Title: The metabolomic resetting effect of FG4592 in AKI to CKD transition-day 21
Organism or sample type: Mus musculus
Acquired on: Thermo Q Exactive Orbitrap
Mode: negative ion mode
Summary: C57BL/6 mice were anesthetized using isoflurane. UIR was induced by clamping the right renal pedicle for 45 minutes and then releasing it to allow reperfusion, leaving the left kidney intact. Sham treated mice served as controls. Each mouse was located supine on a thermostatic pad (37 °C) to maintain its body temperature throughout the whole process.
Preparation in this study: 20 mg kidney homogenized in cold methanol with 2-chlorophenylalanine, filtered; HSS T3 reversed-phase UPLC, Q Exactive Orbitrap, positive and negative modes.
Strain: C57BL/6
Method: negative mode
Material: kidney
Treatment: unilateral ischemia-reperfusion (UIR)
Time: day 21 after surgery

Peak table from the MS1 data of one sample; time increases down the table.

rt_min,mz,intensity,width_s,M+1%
3.16,318.029,1.1e5,8,14
3.16,254.080,1.0e5,4,-
3.16,256.077,3.8e4,3,-
3.16,360.116,3.5e4,3,-
3.17,136.027,5.0e5,3,6
3.17,203.005,1.1e5,4,-
3.17,281.099,1.0e5,5,-
3.17,203.018,9.3e4,3,-
3.17,181.036,6.8e4,3,-
3.17,334.101,4.3e4,4,-
3.17,234.956,6.0e5,4,-
3.17,92.024,4.8e4,2,-
3.17,232.962,3.8e4,3,-
3.18,171.007,1.5e5,3,-
3.18,249.011,8.0e4,4,-
3.18,293.052,7.1e4,2,-
3.18,173.004,6.4e4,3,-
3.18,239.016,5.7e4,3,-
3.18,264.989,5.3e4,3,-
3.18,235.956,4.9e4,4,-
3.19,105.018,8.8e4,116,-
3.19,316.999,6.6e4,5,-
3.21,275.023,3.5e4,12,-
3.22,112.984,3.9e5,3,-
3.22,118.049,3.1e5,45,-
3.22,104.034,2.7e5,3,-
3.22,143.914,1.2e5,3,-
3.22,476.094,8.5e4,9,22
3.23,134.893,8.0e5,8,-
3.23,208.934,1.1e5,26,-
3.23,130.982,3.7e5,4,-
3.24,122.023,4.6e5,8,-
3.24,117.018,2.6e5,6,-
3.24,129.054,2.3e5,41,-
3.25,187.108,3.7e4,12,-
3.27,112.984,4.4e5,8,-
3.27,134.046,3.3e5,4,-
3.27,91.002,1.6e5,52,-
3.27,130.050,2.1e5,2,-
3.27,144.065,2.1e5,5,-
3.28,160.975,2.8e5,12,-
3.29,272.959,7.1e4,98,-
3.29,146.027,6.1e4,7,-
3.30,130.050,2.3e5,2,-
3.32,122.023,4.7e5,7,-
3.32,272.884,3.5e5,23,-
3.32,104.034,2.6e5,18,-
3.32,116.034,2.3e5,12,-
3.32,91.002,1.6e5,27,-
3.32,119.033,9.9e4,10,-
3.32,188.092,8.0e4,9,-
3.32,196.909,4.5e4,25,-
3.33,274.881,3.4e4,21,-
3.34,130.982,3.8e5,8,-
3.36,206.045,4.5e4,24,-
3.37,116.070,5.8e5,11,-
3.37,129.018,1.8e5,21,-
3.37,273.883,7.8e4,23,-
3.37,262.130,7.5e4,12,-
3.38,248.023,1.8e5,8,12
3.39,256.919,5.0e4,19,-
3.39,263.023,3.7e4,6,-
3.39,117.018,2.3e5,9,-
3.39,261.146,1.6e5,4,16
3.39,201.124,1.4e5,5,-
3.39,205.035,7.8e4,7,-
3.39,241.012,4.0e4,5,-
3.42,137.890,3.9e4,35,-
3.42,208.061,3.5e4,25,-
3.45,112.984,4.0e5,3,-
3.45,116.034,2.2e5,15,-
3.45,143.914,1.5e5,29,-
3.46,122.023,4.6e5,8,-
3.46,134.046,3.3e5,7,-
3.46,130.050,2.5e5,7,-
3.46,235.953,4.5e4,23,-
3.47,342.120,4.2e5,5,17
3.47,158.081,3.2e5,61,-
3.47,125.034,1.7e5,11,4
3.47,127.013,1.6e5,64,-
3.47,311.029,9.3e4,10,-
3.47,252.088,7.7e4,5,-
3.47,337.045,7.7e4,6,-
3.47,210.931,4.5e4,25,-
3.47,264.048,3.3e4,12,-
3.48,227.067,2.4e5,15,-
3.48,180.102,9.9e4,5,-
3.48,174.022,4.7e4,10,-
3.48,313.026,3.3e4,9,-
3.49,168.066,3.9e4,16,-
3.49,265.041,1.1e5,13,13
3.49,290.063,7.2e4,14,13
3.50,112.984,3.8e5,3,-
3.50,263.044,3.4e5,12,-
3.50,160.975,2.7e5,52,-
3.50,176.038,2.6e5,7,-
3.50,117.018,2.4e5,3,-
3.50,167.045,3.7e4,17,-
3.51,273.073,2.0e5,15,13
3.51,192.911,1.7e5,26,-
3.51,84.950,7.0e4,133,-
3.51,115.039,1.1e5,14,-
3.52,134.046,3.4e5,3,-
3.54,116.070,5.6e5,6,-
3.54,144.065,1.9e5,8,-
3.54,117.018,2.4e5,4,-
3.56,203.996,1.0e5,8,-
3.57,130.982,3.5e5,5,-
3.57,130.050,2.2e5,4,-
3.60,130.982,3.6e5,3,-
3.60,134.046,3.3e5,3,-
3.60,124.039,3.0e5,35,-
3.60,116.070,5.5e5,4,-
3.61,268.077,2.4e5,20,-
3.61,381.054,5.8e4,15,-
3.61,112.984,4.2e5,2,-
3.62,104.034,2.2e5,8,-
3.62,117.927,1.8e5,32,13
3.62,180.015,8.8e4,6,-
3.62,175.024,5.3e4,13,-
3.63,82.952,1.3e5,3,-
3.63,357.043,5.0e4,4,-
3.63,342.988,2.2e5,5,17
3.63,511.143,5.3e4,3,-
3.63,244.059,3.4e4,4,-
3.64,360.998,2.7e5,5,15
3.64,130.050,2.3e5,7,-
3.64,113.023,1.2e5,34,-
3.64,200.056,1.0e5,5,-
3.64,325.985,5.1e4,5,-
3.64,269.079,3.6e4,13,-
3.64,312.109,3.6e4,4,-
3.64,495.118,3.5e4,3,-
3.65,134.046,3.3e5,1,-
3.65,147.029,1.2e5,16,-
3.65,144.065,1.9e5,10,-
3.66,82.953,1.3e5,2,-
3.67,112.984,3.9e5,6,-
3.67,134.046,3.5e5,5,-
3.67,118.925,4.5e4,43,-
3.67,335.061,3.8e4,18,-
3.69,116.070,5.5e5,8,-
3.69,151.025,3.6e5,5,-
3.69,130.982,3.5e5,4,-
3.69,351.035,3.6e4,5,-
3.70,104.034,2.3e5,4,-
3.70,303.050,6.7e4,22,-
3.71,130.982,3.4e5,3,-
3.71,129.018,1.6e5,7,-
3.71,152.001,4.3e4,3,-
3.72,151.025,3.5e5,4,-
3.72,137.023,2.6e5,34,-
3.72,117.018,2.3e5,3,-
3.72,196.903,1.3e5,73,-
3.72,330.069,4.7e4,6,-
3.72,125.034,1.6e5,14,-
3.72,119.035,1.3e5,11,-
3.74,259.130,8.1e4,10,-
3.75,117.018,2.2e5,2,-
3.75,190.054,6.5e4,28,-
3.75,134.046,3.5e5,7,-
3.78,194.045,6.3e4,7,-
3.79,116.070,4.9e5,4,-
3.79,127.014,1.3e5,5,-
3.80,134.893,7.1e5,4,-
3.80,130.982,3.6e5,4,3
3.80,144.065,1.7e5,3,-
3.81,104.034,1.9e5,2,-
3.82,279.996,6.3e4,20,-
3.83,130.050,2.1e5,6,-
3.84,195.905,5.0e5,104,-
3.84,116.070,4.9e5,3,-
3.84,122.023,4.5e5,7,-
3.84,272.884,4.1e5,69,-
3.84,112.984,4.0e5,9,-
3.84,130.982,3.5e5,7,-
3.84,144.065,1.7e5,3,-
3.84,146.960,1.1e5,79,-
3.84,235.953,4.1e4,49,-
3.85,274.881,4.0e4,61,-
3.85,179.034,3.9e4,21,-
3.86,256.919,6.1e4,68,-
3.87,134.046,3.5e5,5,-
3.87,151.025,3.3e5,10,-
3.87,225.017,4.1e4,6,-
3.87,154.013,3.7e4,12,-
3.88,134.893,7.0e5,2,-
3.88,112.984,4.3e5,3,3
3.88,96.968,1.1e5,61,-
3.88,215.032,4.4e4,87,-
3.89,142.050,2.2e5,4,-
3.89,130.050,2.0e5,3,-
3.90,119.033,8.6e4,54,-
3.90,216.853,3.3e4,24,-
3.90,202.108,1.1e5,7,11
3.90,340.104,9.0e4,11,-
3.90,257.089,3.9e4,4,-
3.91,292.141,4.1e5,6,15
3.91,134.893,6.5e5,5,-
3.93,116.070,5.1e5,4,-
